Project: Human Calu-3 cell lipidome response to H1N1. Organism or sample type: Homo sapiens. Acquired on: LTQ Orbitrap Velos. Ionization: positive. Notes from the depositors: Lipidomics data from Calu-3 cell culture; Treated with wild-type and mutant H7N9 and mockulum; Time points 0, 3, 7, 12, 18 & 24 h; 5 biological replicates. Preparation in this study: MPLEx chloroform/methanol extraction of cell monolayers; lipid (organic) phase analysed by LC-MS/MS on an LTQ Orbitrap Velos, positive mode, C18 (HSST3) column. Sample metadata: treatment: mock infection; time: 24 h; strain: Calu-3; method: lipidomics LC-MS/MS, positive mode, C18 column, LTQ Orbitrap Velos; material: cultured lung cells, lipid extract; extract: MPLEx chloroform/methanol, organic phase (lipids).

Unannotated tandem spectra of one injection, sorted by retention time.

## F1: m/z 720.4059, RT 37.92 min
m/e = 665.1544, 664.2096, 659.3660, 621.4603, 608.4675, 596.4266, 506.0770, 452.1207, 288.1202, 173.0835
abundance = 14, 60, 31, 85, 24, 100, 41, 52, 22, 25

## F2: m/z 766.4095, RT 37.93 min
m/e = 561.4946, 513.5062, 509.1605, 412.9751, 408.9553, 185.0743, 184.0704, 146.1154, 143.1130, 128.1052
abundance = 2, 2, 4, 2, 2, 4, 68, 48, 2, 100

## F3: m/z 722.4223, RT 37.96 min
m/e = 623.3102, 621.2948, 186.0761, 185.0742, 184.0705, 102.1264, 102.0900, 101.1141, 100.1108
abundance = 3, 4, 2, 6, 100, 46, 50, 18, 65

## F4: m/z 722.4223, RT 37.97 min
m/e = 704.8280, 667.4924, 609.2362, 555.4501, 533.2061, 496.3589, 478.3327, 468.1612, 326.9300, 228.1647
abundance = 62, 48, 35, 56, 47, 43, 100, 67, 39, 41

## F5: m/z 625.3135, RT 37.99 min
m/e = 625.3135, 437.1586, 436.1560, 435.1534, 380.0944, 379.0921, 246.9982, 149.1215, 148.1181, 147.1148
abundance = 100, 41, 65, 35, 11, 10, 19, 11, 25, 24

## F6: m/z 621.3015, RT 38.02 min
m/e = 621.3014, 565.2383, 509.1779, 453.1163, 433.1483, 335.1726, 279.1107, 271.2019, 223.0487, 215.1399
abundance = 100, 4, 36, 18, 28, 12, 19, 20, 14, 11

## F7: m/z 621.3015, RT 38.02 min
m/e = 565.9023, 565.2572, 509.2188, 453.1498, 433.1794, 335.1740, 279.0734, 271.1878, 241.1613, 215.1087
abundance = 3, 100, 40, 4, 10, 17, 5, 12, 7, 4

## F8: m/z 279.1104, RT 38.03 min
m/e = 261.1310, 227.0858, 225.0977, 224.1104, 223.0172, 215.0875, 205.0290, 197.1071, 187.0768, 159.0926
abundance = 9, 3, 2, 5, 100, 12, 11, 5, 5, 3

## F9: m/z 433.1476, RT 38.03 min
m/e = 433.1483, 377.0868, 321.0246, 279.1108, 244.9941, 223.0489, 215.1400, 189.1613, 147.1149, 98.9831
abundance = 100, 14, 9, 3, 21, 4, 2, 2, 10, 2

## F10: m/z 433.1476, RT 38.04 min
m/e = 377.0495, 321.0465, 279.1176, 244.9804, 225.1842, 223.0232, 215.0311, 159.0395
abundance = 100, 25, 27, 12, 2, 9, 3, 3

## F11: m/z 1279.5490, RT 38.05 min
m/e = 1273.5051, 1226.1503, 1218.2734, 1204.6229, 1156.7484, 1050.9194, 813.8845, 723.5817, 643.1970, 266.2841
abundance = 88, 100, 67, 48, 47, 57, 48, 80, 55, 33

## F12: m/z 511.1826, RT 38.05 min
m/e = 511.1836, 455.1225, 454.1194, 399.0604, 281.1166, 280.1140, 279.1104, 225.0540, 224.0520, 223.0486
abundance = 100, 35, 10, 4, 6, 6, 4, 9, 16, 17

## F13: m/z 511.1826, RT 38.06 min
m/e = 455.7403, 455.1197, 454.1855, 399.1159, 398.0469, 281.1137, 280.1698, 225.0036, 224.0071, 223.0027
abundance = 3, 100, 29, 4, 3, 4, 4, 4, 6, 6

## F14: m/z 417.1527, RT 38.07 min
m/e = 417.1532, 361.0916, 305.0296, 279.1107, 228.9992, 223.0487, 215.1398, 165.0288, 147.1148, 147.0185
abundance = 100, 10, 5, 4, 16, 4, 3, 4, 11, 4

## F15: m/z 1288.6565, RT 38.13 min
m/e = 1271.0730, 1252.9114, 1233.3896, 1228.6821, 1226.7620, 1000.6851, 958.3757, 828.5317, 598.5887, 496.2632
abundance = 59, 52, 100, 40, 36, 47, 49, 51, 34, 69

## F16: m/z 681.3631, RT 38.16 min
m/e = 650.5254, 639.3089, 636.3453, 625.2091, 622.2329, 621.4291, 529.5829, 518.6812, 501.5726, 500.5649
abundance = 16, 32, 16, 15, 28, 100, 18, 20, 44, 13

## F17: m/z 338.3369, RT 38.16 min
m/e = 303.2536, 281.1737, 265.3112, 240.2621, 171.1694, 167.1347, 125.0191, 98.1005
abundance = 100, 15, 21, 11, 15, 24, 7, 8

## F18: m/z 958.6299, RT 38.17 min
m/e = 941.5155, 873.3251, 846.0404, 751.6395, 744.3147, 702.2356, 685.4005, 648.9218, 621.4482, 429.2971
abundance = 100, 46, 59, 29, 48, 68, 38, 45, 42, 30

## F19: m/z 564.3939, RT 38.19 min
m/e = 510.1639, 509.1748, 453.1130, 423.3778, 377.0850, 335.1696, 279.1110, 271.2009, 223.0481, 215.1391
abundance = 7, 100, 34, 47, 26, 11, 30, 14, 20, 13

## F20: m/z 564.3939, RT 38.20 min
m/e = 546.4405, 509.9396, 509.1226, 503.4388, 453.1676, 423.4149, 377.0879, 335.1125, 279.1393, 271.2378
abundance = 65, 3, 100, 3, 4, 18, 3, 9, 4, 7

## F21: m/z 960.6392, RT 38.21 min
m/e = 901.1472, 888.7198, 670.4875, 639.1207, 622.3569, 603.1901, 578.3845, 362.1866, 348.4307, 266.8138
abundance = 34, 65, 58, 51, 33, 33, 54, 100, 50, 45

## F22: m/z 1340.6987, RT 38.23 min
m/e = 1283.6692, 1256.1307, 1253.9052, 1092.8237, 720.9824, 720.3636, 719.2226, 663.1539, 660.2035, 645.3873
abundance = 6, 12, 9, 6, 7, 70, 100, 6, 6, 6

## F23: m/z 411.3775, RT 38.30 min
m/e = 393.6871, 355.9431, 355.1800, 352.1107, 349.9418, 255.2914, 201.1292, 200.2091, 137.1282, 95.1214
abundance = 100, 10, 72, 29, 5, 11, 8, 10, 26, 32

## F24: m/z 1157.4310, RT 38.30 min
m/e = 1101.3688, 685.2209, 684.2232, 683.2216, 669.1929, 481.0712
abundance = 22, 100, 19, 7, 2, 7

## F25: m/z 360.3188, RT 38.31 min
m/e = 360.3199, 283.3147, 268.2964, 228.9991, 159.0191, 147.0175, 135.9117, 119.0840, 91.0530, 90.1091
abundance = 100, 1, 4, 4, 2, 2, 1, 11, 8, 1

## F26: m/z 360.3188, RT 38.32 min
m/e = 331.2112, 304.9156, 297.0354, 279.1822, 224.9568, 223.0634, 211.0815, 165.0237, 159.0059, 147.0619
abundance = 9, 100, 3, 5, 6, 13, 8, 10, 3, 19

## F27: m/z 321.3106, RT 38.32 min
m/e = 321.3107, 303.3006, 223.0485, 147.0186, 135.1149, 123.1152, 111.1154, 109.0998, 97.1000, 95.0844
abundance = 100, 21, 12, 7, 8, 8, 10, 12, 17, 14

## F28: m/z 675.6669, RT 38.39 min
m/e = 658.6317, 657.4166, 628.6385, 620.2927, 619.1669, 618.2658, 455.2528, 407.1881, 338.4009, 245.1987
abundance = 38, 60, 61, 42, 100, 50, 62, 38, 88, 40

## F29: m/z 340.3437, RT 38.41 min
m/e = 324.0216, 323.2646, 305.2984, 304.3485, 303.3496, 284.2838, 270.3336, 225.2069, 209.2310, 199.2112
abundance = 3, 100, 46, 3, 2, 5, 2, 2, 3, 2

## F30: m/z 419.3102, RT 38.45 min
m/e = 401.1929, 363.1235, 362.1138, 337.1424, 293.0884, 281.1285, 275.0373, 149.0775, 127.0313, 85.0618
abundance = 6, 15, 4, 4, 41, 5, 100, 4, 55, 13

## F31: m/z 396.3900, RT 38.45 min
m/e = 241.0591, 239.0435, 223.0486, 205.0382, 195.0543, 175.0130, 159.0782, 147.0186, 143.0836, 141.0678
abundance = 36, 4, 100, 6, 3, 7, 13, 4, 4, 3

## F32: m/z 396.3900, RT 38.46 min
m/e = 378.2191, 360.3884, 350.2474, 317.1334, 254.0985, 241.0554, 222.9792, 180.0233, 164.9820, 159.0126
abundance = 12, 3, 3, 3, 4, 5, 100, 4, 3, 3

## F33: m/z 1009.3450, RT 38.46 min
m/e = 897.2192, 896.2220, 733.1966, 645.0922, 499.0824, 481.0720, 480.0774, 479.0732, 465.0409, 317.0508
abundance = 100, 7, 4, 4, 9, 81, 11, 9, 7, 5

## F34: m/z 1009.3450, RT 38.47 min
m/e = 954.1515, 953.3071, 952.3562, 897.2622, 896.2560
abundance = 3, 100, 19, 22, 4

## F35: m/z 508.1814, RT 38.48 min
m/e = 491.4335, 490.3477, 481.2305, 459.1938, 453.0955, 354.3540, 311.0763, 279.0711, 237.0423, 223.0205
abundance = 3, 37, 3, 100, 38, 8, 3, 2, 28, 5

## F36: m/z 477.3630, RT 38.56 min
m/e = 460.4044, 459.4504, 449.7219, 435.2884, 422.2177, 421.2695, 417.4170, 395.4825, 364.3814, 285.2523
abundance = 91, 100, 15, 15, 19, 44, 62, 15, 20, 15

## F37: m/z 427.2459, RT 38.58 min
m/e = 411.1496, 409.2220, 329.1187, 287.1826, 269.1444, 263.0507, 261.0193, 247.0056, 178.9677, 129.0084
abundance = 4, 7, 56, 25, 100, 4, 50, 52, 29, 12

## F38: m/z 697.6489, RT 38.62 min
m/e = 680.4603, 679.3075, 655.3373, 641.3401, 638.4647, 637.4468, 599.5715, 577.5081, 518.5302, 184.0638
abundance = 53, 47, 46, 38, 51, 16, 100, 23, 15, 15

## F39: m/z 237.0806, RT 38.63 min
m/e = 195.0333, 152.9871, 134.9768, 116.9665
abundance = 100, 3, 10, 77

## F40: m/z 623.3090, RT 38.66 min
m/e = 623.3082, 511.1829, 435.1534, 434.1512, 433.1481, 379.0912, 378.0903, 244.9945, 148.1182, 147.1147
abundance = 100, 1, 12, 11, 4, 1, 1, 1, 1, 2

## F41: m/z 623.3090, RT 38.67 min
m/e = 567.2595, 566.2676, 511.2875, 510.2263, 435.1362, 434.1392, 433.1301, 337.1620, 273.2599, 272.2500
abundance = 100, 22, 28, 16, 36, 39, 13, 7, 6, 6

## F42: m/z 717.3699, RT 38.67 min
m/e = 482.1856, 433.2251, 405.1952, 313.2692, 285.2383, 219.1710, 217.1553, 184.0705, 163.1095, 120.9644
abundance = 9, 9, 8, 18, 14, 100, 27, 39, 14, 9

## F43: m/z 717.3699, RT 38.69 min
m/e = 700.4933, 699.7710, 699.1566, 661.2341, 644.3306, 503.3582, 482.3201, 433.1727, 405.3011, 217.1423
abundance = 50, 38, 44, 34, 40, 26, 78, 100, 65, 53

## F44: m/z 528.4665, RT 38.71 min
m/e = 518.6902, 511.2105, 510.2634, 493.3160, 492.3652, 482.3312, 470.4925, 468.5724, 443.1145, 366.2036
abundance = 12, 100, 79, 16, 17, 13, 43, 18, 25, 20

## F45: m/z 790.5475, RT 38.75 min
m/e = 785.1896, 772.7013, 731.4261, 692.7058, 605.5742, 591.3895, 572.2800, 370.2019, 354.1532, 184.0955
abundance = 34, 52, 48, 15, 100, 30, 39, 17, 17, 44

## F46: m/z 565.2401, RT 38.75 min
m/e = 565.2384, 510.1807, 454.1189, 280.1135, 279.1100, 272.2051, 271.2015, 224.0518, 223.0480, 216.1428
abundance = 43, 100, 63, 63, 49, 61, 39, 53, 91, 37

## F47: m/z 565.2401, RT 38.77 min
m/e = 549.4323, 548.5004, 547.4174, 510.2159, 509.2639, 454.1512, 425.4099, 336.2403, 335.2350, 272.1778
abundance = 9, 45, 14, 100, 20, 6, 50, 7, 5, 9

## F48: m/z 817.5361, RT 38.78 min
m/e = 481.2249, 457.2256, 383.2486, 361.2697, 339.2845, 337.2681, 219.1710, 184.0706, 163.1091, 120.9643
abundance = 29, 24, 21, 15, 15, 25, 100, 47, 22, 30

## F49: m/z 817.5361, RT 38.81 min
m/e = 799.7188, 758.6362, 688.5487, 632.3873, 576.2448, 481.2959, 479.2072, 459.3094, 457.2814, 383.3555
abundance = 18, 7, 12, 100, 69, 38, 29, 14, 30, 7

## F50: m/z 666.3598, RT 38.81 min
m/e = 621.3008, 565.2393, 509.1772, 453.1161, 433.1476, 335.1723, 279.1103, 271.2014, 223.0485, 184.0704
abundance = 100, 11, 43, 10, 8, 11, 9, 6, 5, 5

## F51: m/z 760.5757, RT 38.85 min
m/e = 743.5898, 742.5524, 619.6262, 575.6096, 522.3559, 505.1744, 504.3413, 280.9656, 184.0057
abundance = 3, 15, 6, 3, 100, 4, 10, 4, 80

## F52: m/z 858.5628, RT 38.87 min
m/e = 841.5496, 840.5441, 798.5806, 773.7510, 771.7316, 673.6003, 672.4357, 598.5880, 520.1909, 184.0161
abundance = 100, 81, 44, 45, 31, 44, 46, 79, 29, 53

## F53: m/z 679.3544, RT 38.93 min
m/e = 662.5295, 661.4104, 651.1164, 636.3434, 620.4745, 619.4831, 559.4482, 517.4017, 447.2762, 184.0864
abundance = 34, 100, 7, 7, 11, 11, 9, 16, 8, 20

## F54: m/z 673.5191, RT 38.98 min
m/e = 656.5088, 655.5895, 637.6146, 617.0786, 614.4946, 613.6682, 597.4355, 490.4654, 489.4141, 183.9864
abundance = 4, 20, 3, 6, 84, 27, 4, 19, 5, 100

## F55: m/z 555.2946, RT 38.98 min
m/e = 555.2934, 499.2326, 443.1708, 387.1092
abundance = 2, 46, 100, 14

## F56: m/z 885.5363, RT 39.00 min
m/e = 512.0493, 341.2990, 341.2408, 285.2180, 283.0152, 267.2088, 185.0746, 184.0706, 126.9008, 95.0842
abundance = 8, 23, 21, 20, 9, 11, 9, 100, 8, 8

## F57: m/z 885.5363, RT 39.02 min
m/e = 868.4865, 867.5487, 863.0477, 842.4381, 829.4355, 826.8005, 800.3682, 739.3639, 625.6413, 341.3231
abundance = 5, 11, 5, 5, 5, 5, 5, 10, 100, 12

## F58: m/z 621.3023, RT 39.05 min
m/e = 621.3011, 565.2383, 509.1776, 453.1160, 433.1479, 335.1724, 279.1105, 271.2017, 223.0485, 215.1398
abundance = 100, 5, 37, 18, 27, 13, 22, 22, 16, 11

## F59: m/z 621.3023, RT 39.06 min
m/e = 621.3041, 565.2607, 509.1535, 453.0709, 433.1665, 335.1151, 279.0706, 271.1458, 241.1358, 215.0686
abundance = 33, 100, 37, 5, 9, 17, 5, 13, 7, 3

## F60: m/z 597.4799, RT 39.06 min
m/e = 597.4785, 311.2538, 203.1765, 135.1149, 133.0993, 121.0995, 119.0840, 95.0844, 93.0687, 91.0531
abundance = 44, 100, 23, 25, 19, 32, 29, 34, 19, 24

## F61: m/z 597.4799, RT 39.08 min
m/e = 588.0860, 579.5359, 553.2005, 537.3347, 365.2461, 343.2768, 311.2923, 269.2030, 219.2022, 203.1824
abundance = 3, 5, 3, 4, 4, 4, 100, 15, 3, 5

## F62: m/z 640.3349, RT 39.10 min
m/e = 631.5960, 622.5121, 599.8415, 584.2916, 580.3102, 542.0306, 517.7004, 506.1225, 222.0711, 193.0199
abundance = 32, 45, 23, 100, 60, 27, 20, 54, 21, 33

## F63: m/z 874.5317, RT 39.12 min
m/e = 856.5417, 829.3271, 816.9607, 816.3356, 815.5477, 811.3802, 789.5486, 787.5259, 689.7180, 572.5854
abundance = 69, 19, 20, 14, 23, 13, 58, 23, 100, 15

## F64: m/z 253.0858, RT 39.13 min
m/e = 229.9202, 195.0327, 168.9816, 150.9538, 132.9610, 126.9353, 116.9665, 109.0996, 108.9251, 95.0843
abundance = 36, 27, 71, 20, 27, 15, 69, 11, 100, 16

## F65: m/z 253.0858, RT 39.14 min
m/e = 235.1101, 217.2018, 210.9476, 207.1883, 196.2083, 194.9796, 193.0578, 176.9893, 174.9753, 169.0069
abundance = 92, 16, 77, 9, 8, 100, 49, 15, 9, 14

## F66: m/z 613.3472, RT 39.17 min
m/e = 596.3779, 595.0432, 553.4399, 552.8071, 489.4973, 467.5542, 358.1432, 357.2539, 356.2323, 265.0735
abundance = 39, 49, 32, 73, 100, 81, 81, 95, 47, 30

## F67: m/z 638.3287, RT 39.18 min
m/e = 582.2372, 581.2325, 565.2188, 526.1733, 525.1708, 432.1779, 393.0835, 135.9755, 97.1264
abundance = 100, 12, 9, 34, 9, 11, 10, 7, 6

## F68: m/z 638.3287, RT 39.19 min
m/e = 621.3109, 620.3666, 582.2189, 581.2518, 432.2267, 431.2649
abundance = 37, 5, 100, 15, 4, 3

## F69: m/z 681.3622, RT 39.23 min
m/e = 663.5228, 662.5018, 639.6501, 635.4164, 627.0673, 623.1160, 622.2373, 621.3893, 619.8827, 183.9677
abundance = 100, 23, 36, 40, 52, 28, 32, 70, 24, 32

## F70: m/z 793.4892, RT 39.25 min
m/e = 459.2418, 457.2255, 357.2347, 339.2845, 337.2691, 335.2535, 194.9998, 184.0703, 120.9645, 95.0844
abundance = 12, 15, 14, 91, 90, 82, 21, 15, 100, 18

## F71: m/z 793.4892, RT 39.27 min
m/e = 793.4888, 784.0857, 775.5577, 459.2218, 457.2152, 455.2502, 359.2953, 357.1896, 337.1934, 335.3057
abundance = 10, 17, 16, 72, 75, 100, 5, 5, 3, 4

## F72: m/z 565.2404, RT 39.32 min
m/e = 565.2397, 509.1775, 453.1160, 335.1725, 279.1104, 271.2017, 223.0484, 215.1396, 171.1353, 104.1057
abundance = 60, 100, 60, 34, 74, 65, 86, 47, 56, 22

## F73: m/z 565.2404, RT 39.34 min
m/e = 548.3510, 547.4343, 546.5491, 509.2103, 453.1680, 424.4530, 371.0259, 335.1509, 279.1300, 271.2184
abundance = 8, 35, 8, 100, 6, 6, 10, 19, 6, 9

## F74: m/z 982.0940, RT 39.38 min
m/e = 972.8043, 965.0543, 963.7861, 962.6296, 897.4135, 895.5153, 601.1354, 501.1800, 473.0849, 383.2321
abundance = 7, 100, 20, 11, 7, 8, 7, 7, 10, 7

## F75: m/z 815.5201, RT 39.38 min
m/e = 481.2234, 479.2070, 477.1915, 463.2128, 461.1976, 459.1817, 184.0707, 176.9897, 142.9462, 124.9358
abundance = 100, 43, 100, 81, 53, 81, 84, 31, 25, 51

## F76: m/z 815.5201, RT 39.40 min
m/e = 797.6987, 756.6259, 630.4798, 481.2614, 464.2450, 463.2526, 461.3110, 460.2233, 459.1884, 184.0050
abundance = 21, 13, 9, 10, 20, 79, 62, 16, 100, 14

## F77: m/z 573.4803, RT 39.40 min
m/e = 573.4798, 237.2178, 149.1301, 135.1148, 123.1151, 121.0995, 109.0997, 107.0840, 95.0843, 93.0686
abundance = 91, 27, 25, 57, 48, 71, 61, 25, 100, 28

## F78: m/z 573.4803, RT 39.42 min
m/e = 556.2944, 555.5252, 513.3339, 499.3125, 319.3717, 293.2145, 263.2312, 245.2943, 237.2521, 149.1531
abundance = 66, 100, 38, 31, 88, 29, 76, 31, 86, 43

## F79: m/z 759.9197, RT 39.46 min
m/e = 742.6342, 741.5793, 700.5808, 674.5181, 619.4935, 522.3281, 505.0445, 504.1741, 281.0719, 183.9624
abundance = 18, 15, 7, 4, 8, 72, 4, 12, 6, 100

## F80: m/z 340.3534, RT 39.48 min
m/e = 323.3204, 322.2482, 305.3770, 295.1057, 281.2830, 280.0305, 238.1610, 183.1163, 171.1451, 150.1640
abundance = 100, 61, 29, 9, 10, 20, 8, 11, 9, 9

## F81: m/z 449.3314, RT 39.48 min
m/e = 409.7805, 402.2093, 393.0805, 340.4009, 337.0182, 260.9880, 151.1473, 123.1154, 122.1430, 117.0091
abundance = 48, 17, 100, 18, 24, 67, 18, 22, 15, 16

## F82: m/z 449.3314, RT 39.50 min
m/e = 440.4594, 433.1607, 432.2758, 431.2819, 405.2289, 403.3366, 393.1793, 391.2526, 389.2773, 107.1409
abundance = 20, 11, 20, 60, 14, 18, 100, 10, 35, 12

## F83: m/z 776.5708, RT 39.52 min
m/e = 759.6866, 758.6381, 733.4600, 717.7018, 677.3131, 652.8975, 601.9668, 593.7290, 591.5618, 184.0445
abundance = 8, 89, 6, 28, 6, 5, 5, 8, 25, 100

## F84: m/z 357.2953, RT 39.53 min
m/e = 326.8490, 316.8538, 298.8419, 287.0037, 285.0084, 279.9519, 267.9640, 237.9180, 227.9220, 115.0375
abundance = 26, 100, 3, 10, 4, 4, 32, 4, 12, 66

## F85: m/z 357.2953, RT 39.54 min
m/e = 340.2678, 339.2609, 328.9904, 319.2861, 311.0823, 245.1012, 227.2652, 133.0738, 114.9887, 113.1149
abundance = 15, 37, 4, 5, 7, 100, 13, 11, 42, 11

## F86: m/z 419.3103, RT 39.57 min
m/e = 307.2307, 293.1416, 289.0709, 279.1992, 275.0929, 261.1779, 148.9661, 141.1664, 127.0640, 113.1547
abundance = 3, 37, 6, 3, 100, 7, 7, 4, 61, 3

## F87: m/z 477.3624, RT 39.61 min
m/e = 460.3377, 459.4381, 450.2841, 419.1877, 417.0922, 395.4151, 392.2561, 320.9312, 307.1432, 291.2126
abundance = 97, 100, 17, 25, 32, 21, 19, 28, 19, 22

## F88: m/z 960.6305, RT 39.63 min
m/e = 943.6542, 942.5903, 924.5519, 902.6195, 875.1984, 873.6094, 841.6772, 840.6089, 832.4784, 798.7690
abundance = 100, 52, 32, 37, 66, 59, 51, 48, 35, 40

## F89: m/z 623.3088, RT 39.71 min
m/e = 623.3077, 511.1826, 435.1532, 434.1507, 433.1478, 272.2052, 271.2008, 185.0743, 184.0705, 147.1145
abundance = 100, 3, 17, 16, 4, 4, 3, 3, 19, 3

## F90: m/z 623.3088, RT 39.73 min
m/e = 567.2625, 566.1506, 511.2016, 510.1335, 435.2542, 434.2313, 337.2597, 336.2444, 273.1903, 242.2936
abundance = 100, 19, 29, 18, 9, 8, 12, 15, 7, 6

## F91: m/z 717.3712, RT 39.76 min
m/e = 482.1854, 339.2855, 263.0984, 219.1710, 217.1553, 184.0706, 179.1035, 177.0885, 163.1094, 161.0938
abundance = 5, 4, 3, 100, 23, 36, 5, 7, 13, 4

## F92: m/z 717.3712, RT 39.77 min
m/e = 700.5209, 699.7301, 699.0094, 644.2493, 522.2899, 482.1456, 378.2857, 219.0933, 217.0413, 184.1089
abundance = 33, 40, 72, 62, 33, 100, 61, 72, 89, 33

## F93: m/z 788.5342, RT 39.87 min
m/e = 771.5287, 770.4324, 729.5646, 694.8430, 617.4413, 603.5741, 513.4668, 327.2708, 299.2566, 184.0088
abundance = 25, 100, 16, 17, 20, 64, 26, 15, 29, 99

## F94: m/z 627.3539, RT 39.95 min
m/e = 600.3743, 585.0624, 569.1328, 567.3654, 505.3261, 429.2013, 353.2959, 341.3135, 325.3226, 221.0906
abundance = 21, 19, 16, 27, 43, 28, 17, 100, 57, 17

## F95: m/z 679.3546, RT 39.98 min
m/e = 662.5363, 661.4507, 660.5031, 622.6185, 621.4126, 619.0266, 388.1841, 267.0604, 185.0720, 183.9968
abundance = 49, 100, 10, 11, 12, 14, 19, 10, 30, 74

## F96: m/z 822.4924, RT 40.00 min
m/e = 822.4904, 639.4872, 604.3268, 386.1629, 343.1569, 219.1711, 184.0707
abundance = 100, 2, 48, 47, 1, 4, 5

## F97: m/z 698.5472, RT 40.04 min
m/e = 520.5020, 518.4850, 493.4174, 282.2751, 266.2797, 264.2647, 252.2650, 184.0709, 146.9797
abundance = 2, 2, 3, 8, 2, 100, 21, 3, 12

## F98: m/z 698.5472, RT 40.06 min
m/e = 680.8063, 639.4278, 638.5707, 600.5350, 536.4811, 520.5400, 519.1007, 518.4630, 515.5172, 264.2906
abundance = 4, 47, 4, 3, 50, 11, 5, 100, 7, 4

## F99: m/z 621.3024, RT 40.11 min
m/e = 591.3303, 565.9163, 565.2593, 509.2105, 433.2089, 377.1173, 335.1588
abundance = 3, 3, 100, 16, 2, 4, 2

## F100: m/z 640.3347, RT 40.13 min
m/e = 623.6687, 622.8474, 596.2618, 584.2891, 536.4238, 516.5042, 372.4518, 368.3021, 285.2057, 283.3338
abundance = 18, 38, 19, 100, 17, 61, 18, 16, 15, 20

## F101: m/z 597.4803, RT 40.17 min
m/e = 597.4784, 580.2690, 579.6025, 552.8108, 523.6472, 507.7269, 505.4879, 313.2806, 311.2622, 269.2954
abundance = 39, 8, 8, 9, 8, 7, 10, 63, 100, 8

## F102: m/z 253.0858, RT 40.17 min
m/e = 229.9205, 195.0331, 193.0000, 168.9816, 150.9539, 132.9611, 126.9352, 116.9665, 109.0999, 108.9250
abundance = 33, 48, 16, 100, 21, 33, 17, 76, 12, 95

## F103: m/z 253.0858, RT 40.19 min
m/e = 235.1547, 223.1859, 211.0011, 207.2009, 197.1108, 194.9941, 193.0722, 177.0988, 174.9445, 168.9468
abundance = 73, 6, 95, 5, 9, 100, 35, 10, 9, 5

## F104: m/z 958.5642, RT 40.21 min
m/e = 940.4695, 939.6886, 931.1908, 919.1389, 899.9531, 873.3347, 871.7217, 837.5217, 812.7877, 621.3852
abundance = 65, 100, 29, 43, 27, 43, 52, 35, 28, 84

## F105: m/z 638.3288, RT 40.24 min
m/e = 630.3060, 621.4174, 588.4166, 583.2929, 582.3266, 581.6377, 554.1246, 526.5651, 515.4691, 451.3551
abundance = 12, 35, 8, 100, 13, 13, 6, 6, 34, 6

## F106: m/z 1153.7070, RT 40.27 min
m/e = 1148.7489, 1136.7211, 1134.5668, 1107.4480, 1068.1587, 1044.9951, 1033.7927, 978.7036, 846.3512, 807.6228
abundance = 66, 48, 52, 55, 71, 74, 48, 54, 100, 50

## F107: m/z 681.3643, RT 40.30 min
m/e = 672.3217, 664.5112, 663.4875, 645.3795, 643.5787, 636.8553, 621.1959, 541.2220, 264.3030, 184.0634
abundance = 47, 59, 100, 48, 28, 48, 44, 29, 28, 29

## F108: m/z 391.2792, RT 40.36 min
m/e = 373.4402, 333.3708, 279.0986, 261.1485, 260.0525, 251.1033, 166.9814, 148.9708, 113.0626
abundance = 2, 2, 100, 23, 3, 3, 17, 79, 30

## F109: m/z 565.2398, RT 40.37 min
m/e = 548.4742, 547.5526, 535.2693, 509.1971, 453.1631, 397.1280, 371.1064, 363.2093, 335.1676, 271.1700
abundance = 3, 10, 9, 100, 5, 2, 4, 4, 3, 2

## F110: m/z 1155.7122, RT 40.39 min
m/e = 1155.7152, 1130.4403, 1111.9100, 1099.4791, 1070.7795, 1034.2734, 969.7443, 945.8376, 892.7424, 880.5879
abundance = 30, 10, 12, 100, 15, 18, 11, 13, 12, 13

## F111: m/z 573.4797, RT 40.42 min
m/e = 573.4793, 149.1303, 135.1149, 123.1152, 121.0995, 109.0998, 107.0840, 97.1000, 95.0843, 93.0686
abundance = 66, 25, 48, 43, 60, 60, 28, 22, 100, 34

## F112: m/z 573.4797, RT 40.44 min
m/e = 556.3065, 555.4506, 531.4276, 513.3842, 337.3290, 319.3024, 317.3554, 313.2780, 311.3005, 263.2906
abundance = 98, 99, 33, 34, 48, 100, 39, 35, 50, 51

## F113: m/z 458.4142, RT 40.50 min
m/e = 458.4140, 440.4039, 325.3058, 174.1464, 156.1361, 116.1055, 98.0952
abundance = 86, 3, 57, 100, 8, 14, 7

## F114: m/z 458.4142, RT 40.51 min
m/e = 441.2981, 440.4232, 400.2078, 398.2201, 325.3073, 174.9590, 174.0968, 156.1804
abundance = 25, 17, 2, 3, 100, 4, 53, 4

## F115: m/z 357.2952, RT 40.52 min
m/e = 339.3400, 339.2278, 326.8489, 317.8548, 316.8537, 287.0034, 267.9640, 227.9221, 133.0469, 115.0375
abundance = 10, 3, 27, 5, 100, 10, 36, 13, 3, 62

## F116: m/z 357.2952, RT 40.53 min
m/e = 348.9529, 340.2352, 339.2309, 297.0776, 283.0648, 245.0887, 227.1351, 133.0449, 115.0674, 113.1216
abundance = 4, 5, 34, 7, 4, 100, 15, 17, 33, 13

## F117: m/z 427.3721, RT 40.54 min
m/e = 265.0725, 228.9967, 203.1029, 197.0081, 194.9938, 165.0870, 147.0636, 129.0528, 111.0425, 101.0584
abundance = 4, 7, 5, 4, 5, 5, 4, 47, 100, 73

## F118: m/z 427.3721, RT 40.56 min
m/e = 410.3948, 409.2732, 367.2855, 287.1846, 269.1753, 141.0617, 129.0803, 111.0077
abundance = 4, 10, 2, 26, 100, 2, 13, 3
